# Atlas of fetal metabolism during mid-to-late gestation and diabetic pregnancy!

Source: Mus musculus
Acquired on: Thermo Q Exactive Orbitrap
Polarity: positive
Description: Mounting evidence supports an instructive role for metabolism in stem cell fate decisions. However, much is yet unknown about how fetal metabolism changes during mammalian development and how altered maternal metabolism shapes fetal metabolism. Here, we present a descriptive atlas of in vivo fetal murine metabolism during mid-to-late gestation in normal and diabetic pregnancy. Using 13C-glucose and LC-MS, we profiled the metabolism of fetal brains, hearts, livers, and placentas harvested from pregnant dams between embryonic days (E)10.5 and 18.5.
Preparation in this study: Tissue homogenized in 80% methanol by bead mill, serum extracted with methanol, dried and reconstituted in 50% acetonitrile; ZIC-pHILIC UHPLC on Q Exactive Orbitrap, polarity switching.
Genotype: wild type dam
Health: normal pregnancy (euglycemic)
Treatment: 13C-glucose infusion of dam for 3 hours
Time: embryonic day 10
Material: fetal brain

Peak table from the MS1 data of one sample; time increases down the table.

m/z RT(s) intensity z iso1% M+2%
112.051 602 1.1e4 - - -
231.143 602 8.8e3 - - -
315.157 605 2.0e5 1 14 -
212.131 605 6.5e4 - - -
358.199 605 3.1e4 - - -
129.102 605 2.5e4 - - -
156.071 605 2.3e4 - - -
74.097 605 2.1e4 - - -
156.101 605 2.0e4 - - -
183.101 605 1.3e4 - - -
439.209 605 1.0e4 - - -
227.200 605 8.7e3 - - -
399.143 609 1.1e5 - - -
238.037 609 9.3e4 - - -
250.050 609 6.7e4 - - -
382.199 609 5.6e4 - - -
291.081 609 2.4e4 - - -
143.117 609 2.2e4 - - -
146.165 609 2.1e4 - - -
235.168 609 1.4e4 - - -
612.999 609 1.3e4 - - -
211.169 609 1.1e4 - - -
89.071 609 1.1e4 - - -
198.123 609 1.1e4 - - -
157.085 609 1.0e4 - - -
99.055 609 1.0e4 - - -
308.081 612 1.0e5 - - -
669.076 612 7.9e4 1 47 49
213.094 612 7.6e4 - - -
203.139 612 4.5e4 - - -
651.110 612 4.1e4 - - -
104.099 612 3.6e4 - - -
824.244 612 3.4e4 - - -
657.121 612 3.4e4 - - -
519.177 612 3.2e4 - - -
176.091 612 2.4e4 - - -
815.150 612 2.2e4 - - -
70.570 612 2.1e4 - - -
484.115 612 1.8e4 - - -
367.163 612 1.8e4 - - -
354.283 612 8.6e3 - - -
104.117 615 1.8e5 1 9 53
590.087 615 1.2e5 1 30 -
277.102 615 1.0e5 - - -
104.092 615 7.0e4 - - -
355.017 615 4.3e4 - - -
203.073 615 4.0e4 - - -
556.135 615 3.1e4 - - -
300.190 615 2.4e4 - - -
203.114 615 2.3e4 - - -
749.079 615 1.8e4 - - -
372.044 615 1.4e4 - - -
218.149 615 1.3e4 - - -
70.065 615 1.1e4 - - -
194.079 615 9.9e3 - - -
279.100 615 9.7e3 - - -
186.112 615 8.6e3 - - -
112.076 615 8.1e3 - - -
104.079 618 2.5e5 1 5 -
105.104 618 1.3e5 - - -
273.147 618 1.1e5 1 12 -
746.095 618 9.6e4 1 26 -
105.113 618 5.3e4 - - -
537.097 618 4.3e4 - - -
380.074 618 2.6e4 - - -
375.222 618 1.7e4 - - -
92.071 618 9.1e3 - - -
104.110 622 3.3e5 - - -
104.118 622 2.4e5 1 6 19
711.124 622 2.0e5 1 24 -
263.086 622 1.3e5 1 13 -
104.121 622 1.3e5 1 12 -
104.136 622 1.3e5 1 10 -
204.147 622 1.1e5 - - -
104.094 622 9.6e4 - - -
104.099 622 8.3e4 - - -
733.106 622 7.8e4 1 29 23
612.125 622 6.9e4 - - -
104.114 622 6.7e4 - - -
203.119 622 4.1e4 - - -
203.158 622 3.7e4 - - -
148.096 622 3.5e4 - - -
158.128 622 2.5e4 - - -
245.076 622 2.3e4 - - -
203.188 622 2.0e4 - - -
467.995 622 1.8e4 - - -
755.089 622 1.6e4 - - -
247.139 622 1.3e4 - - -
203.166 622 1.0e4 - - -
137.065 622 9.2e3 - - -
206.151 625 2.3e4 - - -
203.225 625 1.8e4 - - -
108.081 625 9.5e3 - - -
104.135 629 2.4e5 1 5 -
104.119 629 2.2e5 - - -
104.078 629 2.0e5 - - -
104.103 629 1.5e5 - - -
248.075 629 1.4e5 1 10 -
142.938 629 9.1e4 - - -
137.983 629 6.6e4 - - -
212.131 629 5.6e4 - - -
249.071 629 4.9e4 - - -
252.976 629 4.6e4 - - -
257.931 629 4.3e4 - - -
176.961 629 4.1e4 - - -
133.027 629 3.7e4 - - -
198.943 629 2.9e4 - - -
262.887 629 2.7e4 - - -
158.912 629 1.7e4 - - -
193.987 629 1.4e4 - - -
182.084 629 1.0e4 - - -
104.096 632 1.8e5 1 9 -
104.102 632 7.3e4 - - -
244.023 632 1.7e4 - - -
183.964 632 1.2e4 - - -
117.102 635 1.1e5 - - -
104.022 635 2.6e4 - - -
621.939 635 2.2e4 - - -
397.163 635 1.8e4 - - -
618.197 635 1.2e4 - - -
212.104 639 8.2e4 - - -
524.954 639 2.3e4 - - -
604.918 639 2.2e4 - - -
541.980 639 1.9e4 - - -
160.108 639 1.9e4 - - -
391.108 639 1.5e4 - - -
626.901 639 1.3e4 - - -
599.976 639 1.3e4 - - -
488.987 639 9.4e3 - - -
144.047 639 9.1e3 - - -
225.122 639 9.0e3 - - -
444.030 642 2.5e5 1 21 9
484.974 642 2.5e5 1 20 14
547.970 642 1.7e5 1 35 18
506.956 642 1.1e5 1 23 14
523.970 642 1.1e5 1 33 14
104.080 642 7.9e4 - - -
505.010 642 7.1e4 1 45 -
506.941 642 5.8e4 1 45 -
564.996 642 3.6e4 1 41 -
205.129 642 3.5e4 - - -
192.050 642 3.2e4 - - -
507.017 642 2.8e4 - - -
466.012 642 2.4e4 - - -
310.007 642 2.1e4 - - -
563.947 642 2.0e4 - - -
447.040 642 1.7e4 - - -
522.930 642 1.2e4 - - -
195.065 642 1.2e4 - - -
193.034 645 1.8e5 1 22 -
265.111 645 1.6e5 1 13 -
256.029 645 1.4e5 1 18 13
296.096 645 1.0e5 1 25 15
147.028 645 9.0e4 1 13 -
224.076 645 6.0e4 1 21 -
698.968 645 5.9e4 1 49 36
175.023 645 4.5e4 - - -
264.053 645 3.5e4 - - -
139.002 645 2.6e4 - - -
238.091 645 1.9e4 - - -
129.018 645 1.8e4 - - -
796.945 645 1.7e4 - - -
313.033 645 1.6e4 - - -
157.013 645 1.3e4 - - -
422.034 645 1.1e4 - - -
569.951 645 1.1e4 - - -
122.071 645 1.1e4 - - -
282.081 645 1.1e4 - - -
449.046 645 1.0e4 - - -
81.045 645 1.0e4 - - -
226.107 645 9.5e3 - - -
217.081 645 8.5e3 - - -
297.056 649 2.9e5 1 26 14
230.989 649 2.6e5 1 17 11
122.081 649 1.9e5 - - -
407.042 649 1.2e5 1 37 -
172.116 649 9.6e4 - - -
250.037 649 8.7e4 1 19 12
264.070 649 8.0e4 - - -
212.176 649 5.7e4 - - -
274.040 649 5.1e4 1 21 -
606.082 649 4.2e4 1 43 -
212.117 649 4.1e4 - - -
409.048 649 3.6e4 - - -
407.029 649 3.4e4 1 41 -
354.006 649 3.2e4 1 28 -
256.042 649 3.1e4 - - -
286.052 649 2.8e4 - - -
363.138 649 2.6e4 - - -
528.939 649 2.0e4 - - -
219.029 649 1.9e4 - - -
218.149 649 1.7e4 - - -
429.011 649 1.5e4 - - -
272.007 649 1.3e4 - - -
177.054 649 1.3e4 - - -
426.102 649 1.2e4 - - -
334.963 649 1.1e4 - - -
242.157 649 1.0e4 - - -
616.174 649 9.3e3 - - -
206.102 649 9.1e3 - - -
